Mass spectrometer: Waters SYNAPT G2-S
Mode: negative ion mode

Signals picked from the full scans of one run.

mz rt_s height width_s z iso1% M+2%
498.9744 61 2.6e2 34 - - -
192.9271 61 2.4e2 17 - - -
612.7821 62 4.2e2 9 - - -
408.8329 62 3.8e2 14 - - -
408.7867 62 2.6e2 31 - - -
628.7496 62 2.3e2 6 - - -
191.9051 62 2.2e2 24 - - -
534.8029 62 1.5e2 11 - - -
101.9521 62 1.4e2 9 - - -
476.8295 62 1.4e2 7 - - -
381.2331 63 4.1e2 7 - - -
309.1823 63 3.6e2 11 - - -
351.2180 63 3.2e2 29 - - -
308.8864 63 3.0e2 19 - - -
281.2487 63 2.8e2 17 - - -
206.8527 63 2.6e2 8 - - -
352.9165 63 1.4e2 6 - - -
498.9643 64 5.4e2 13 - - -
151.9189 64 5.3e2 9 - - -
152.9107 64 4.1e2 6 - - -
186.8731 64 3.7e2 31 - - -
560.7658 64 3.1e2 18 - - -
498.7884 64 3.0e2 18 - - -
229.0180 64 2.9e2 15 - - -
290.8876 64 2.9e2 9 - - -
299.2555 64 2.4e2 6 - - -
696.7323 64 1.8e2 11 - - -
401.1610 65 4.0e2 32 - - -
220.1775 65 3.3e2 7 - - -
283.2711 65 2.7e2 9 - - -
459.2990 65 2.3e2 10 - - -
424.7945 65 1.9e2 8 - - -
219.1809 66 4.0e2 19 - - -
248.9607 66 3.2e2 7 - - -
326.8455 66 2.5e2 11 - - -
325.8648 66 2.0e2 14 - - -
322.8673 66 1.8e2 13 - - -
294.1818 68 3.8e2 30 - - -
209.0809 68 3.1e2 7 - - -
120.9378 68 2.0e2 11 - - -
152.9039 69 6.5e2 6 - - -
576.7329 69 3.8e2 9 - - -
341.1183 69 3.1e2 16 - - -
191.9179 69 2.7e2 27 - - -
228.9769 69 2.5e2 8 - - -
165.9030 69 2.0e2 18 - - -
226.9646 69 1.8e2 8 - - -
408.8422 70 3.0e2 12 - - -
206.8501 70 2.8e2 34 - - -
123.9036 70 2.7e2 12 - - -
184.9189 70 2.7e2 21 - - -
460.9313 70 2.4e2 29 - - -
234.8693 70 2.2e2 8 - - -
321.9015 70 2.2e2 9 - - -
430.8606 70 2.0e2 30 - - -
142.9463 70 1.2e2 10 - - -
353.2074 71 4.6e2 12 - - -
146.0245 71 3.2e2 48 - - -
182.9536 71 2.8e2 20 - - -
628.7553 71 2.3e2 7 - - -
388.8789 71 2.2e2 9 - - -
103.0156 72 5.8e2 10 - - -
196.9018 72 5.7e2 25 - - -
140.9607 72 1.6e2 11 - - -
156.9549 73 3.3e2 74 - - -
342.8387 73 3.1e2 7 - - -
196.8940 73 2.9e2 13 - - -
215.0228 73 2.4e2 8 - - -
360.2370 73 2.3e2 9 - - -
492.7876 73 1.9e2 9 - - -
460.8536 74 3.3e2 13 - - -
297.2421 74 2.8e2 9 - - -
448.9327 74 2.6e2 21 - - -
476.8263 74 2.4e2 11 - - -
154.9464 74 2.3e2 44 - - -
320.9016 75 5.6e2 19 - - -
311.1838 75 3.5e2 10 - - -
174.8784 75 3.1e2 38 - - -
397.1069 75 2.8e2 20 - - -
358.8744 75 2.3e2 15 - - -
125.8995 75 2.0e2 9 - - -
593.1735 78 2.6e2 10 - - -
363.2194 78 2.5e2 19 - - -
628.7514 78 2.3e2 7 - - -
162.8929 78 2.3e2 23 - - -
157.9317 78 1.9e2 13 - - -
315.1822 78 1.8e2 13 - - -
158.9501 79 3.1e2 35 - - -
270.8628 79 2.7e2 41 - - -
147.9410 79 2.4e2 18 - - -
276.9108 79 2.2e2 7 - - -
208.9133 79 1.7e2 12 - - -
433.3328 79 1.7e2 14 - - -
250.1478 79 1.6e2 10 - - -
339.2167 80 4.2e2 15 - - -
342.8339 80 3.1e2 13 - - -
524.8465 80 2.9e2 47 - - -
319.8890 80 2.9e2 42 - - -
123.9013 80 2.7e2 41 - - -
171.9577 80 2.5e2 10 - - -
308.9045 80 2.4e2 15 - - -
78.9592 80 2.3e2 19 - - -
208.9611 81 3.8e2 10 - - -
322.8235 81 2.5e2 8 - - -
309.1840 81 2.0e2 14 - - -
193.9076 81 1.9e2 7 - - -
340.8492 82 3.8e2 9 - - -
229.0179 82 3.3e2 4 - - -
480.9419 82 3.1e2 5 - - -
326.8599 82 2.4e2 35 - - -
606.7615 82 2.1e2 11 - - -
478.8023 82 1.8e2 11 - - -
240.9224 83 3.9e2 10 - - -
335.2258 83 3.1e2 17 - - -
413.2226 83 2.2e2 12 - - -
271.2286 83 2.1e2 12 - - -
100.9535 84 3.0e2 54 - - -
253.2168 84 2.5e2 5 - - -
284.2680 84 2.2e2 14 - - -
250.8981 84 2.1e2 15 - - -
191.9448 85 3.9e2 20 - - -
307.0350 85 3.5e2 34 - - -
260.9287 85 2.0e2 8 - - -
281.2471 85 1.6e2 8 - - -
152.9136 87 4.2e2 22 - - -
322.8875 87 4.0e2 29 - - -
538.7802 87 3.0e2 27 - - -
308.8843 87 2.9e2 18 - - -
196.9832 87 2.1e2 9 - - -
434.8705 87 1.8e2 14 - - -
628.7441 87 1.8e2 11 - - -
265.1634 88 3.2e2 7 - - -
316.9467 88 2.3e2 11 - - -
136.9854 89 6.9e2 8 - - -
278.8578 89 3.4e2 37 - - -
152.8941 89 3.2e2 33 - - -
304.9321 89 2.4e2 6 - - -
229.0489 89 2.3e2 5 - - -
222.8443 89 2.0e2 8 - - -
550.8190 89 1.9e2 6 - - -
498.9588 90 8.4e2 10 - - -
500.9319 90 3.7e2 9 - - -
320.9033 90 3.6e2 8 - - -
339.2201 90 3.6e2 17 - - -
498.7938 90 2.5e2 14 - - -
216.9433 90 2.3e2 21 - - -
430.8045 90 2.1e2 22 - - -
186.1134 91 2.0e2 24 - - -
441.2518 92 2.6e2 12 - - -
612.7824 92 2.5e2 22 - - -
154.9737 92 2.4e2 20 - - -
134.9873 92 2.3e2 9 - - -
152.9174 92 1.9e2 8 - - -
340.8521 93 4.0e2 7 - - -
361.1672 93 2.6e2 11 - - -
300.9036 93 2.5e2 16 - - -
528.8256 93 2.5e2 11 - - -
325.2028 94 4.4e2 8 - - -
145.9414 94 3.5e2 36 - - -
215.0089 94 3.1e2 28 - - -
278.9076 94 2.6e2 15 - - -
307.1566 94 2.4e2 11 - - -
294.8855 96 5.7e2 53 - - -
466.8556 96 3.4e2 27 - - -
210.9571 96 2.9e2 11 - - -
172.9762 96 2.7e2 8 - - -
514.8953 97 3.4e2 16 - - -
297.2430 97 3.2e2 21 - - -
448.9308 97 2.6e2 9 - - -
173.0818 97 2.3e2 8 - - -
576.7344 97 2.2e2 21 - - -
171.9567 97 2.1e2 14 - - -
308.9081 97 2.0e2 8 - - -
132.8674 98 7.4e2 18 - - -
346.0525 98 2.8e2 11 - - -
470.7922 98 2.5e2 14 - - -
596.8151 98 2.1e2 18 - - -
358.8744 98 2.1e2 9 - - -
348.9441 98 1.9e2 9 - - -
255.2301 99 3.7e2 7 - - -
498.9675 99 3.7e2 12 - - -
306.9179 99 3.6e2 7 - - -
194.9210 99 2.8e2 28 - - -
339.8377 99 2.7e2 12 - - -
425.2601 99 2.1e2 13 - - -
540.8189 99 2.0e2 11 - - -
392.8603 100 3.0e2 15 - - -
409.8214 100 3.0e2 12 - - -
270.8641 100 2.9e2 8 - - -
353.2131 100 2.5e2 17 - - -
185.0276 100 1.9e2 13 - - -
234.8674 100 1.7e2 12 - - -
308.8858 101 2.9e2 10 - - -
224.9384 101 2.8e2 12 - - -
323.2208 101 2.6e2 18 - - -
330.8913 101 2.2e2 8 - - -
362.8752 101 2.0e2 19 - - -
341.8392 101 1.8e2 10 - - -
332.8676 102 2.7e2 7 - - -
146.0246 102 2.7e2 15 - - -
190.9410 102 2.2e2 19 - - -
123.9017 103 3.1e2 10 - - -
148.9552 103 2.7e2 17 - - -
134.9878 103 2.7e2 7 - - -
116.9866 103 2.5e2 8 - - -
476.8174 106 3.3e2 9 - - -
340.8521 106 2.6e2 8 - - -
171.1010 106 1.7e2 7 - - -
320.9083 107 3.8e2 12 - - -
323.1893 107 2.0e2 13 - - -
398.9457 108 3.7e2 9 - - -
628.7551 108 3.1e2 27 - - -
351.2212 108 2.5e2 12 - - -
508.7488 108 2.2e2 7 - - -
534.8369 108 2.0e2 15 - - -
362.8160 108 1.7e2 14 - - -
297.1570 109 3.7e2 11 - - -
125.0972 109 2.5e2 19 - - -
667.5166 109 2.4e2 8 - - -
283.2688 111 5.4e2 6 - - -
448.9322 111 2.1e2 9 - - -
586.8196 111 2.0e2 10 - - -
157.1225 111 2.0e2 9 - - -
501.1291 112 3.9e2 7 - - -
146.9482 112 2.2e2 9 - - -
392.8640 115 3.4e2 9 - - -
321.2219 115 2.5e2 9 - - -
231.9302 115 2.5e2 6 - - -
612.7798 116 2.1e2 7 - - -
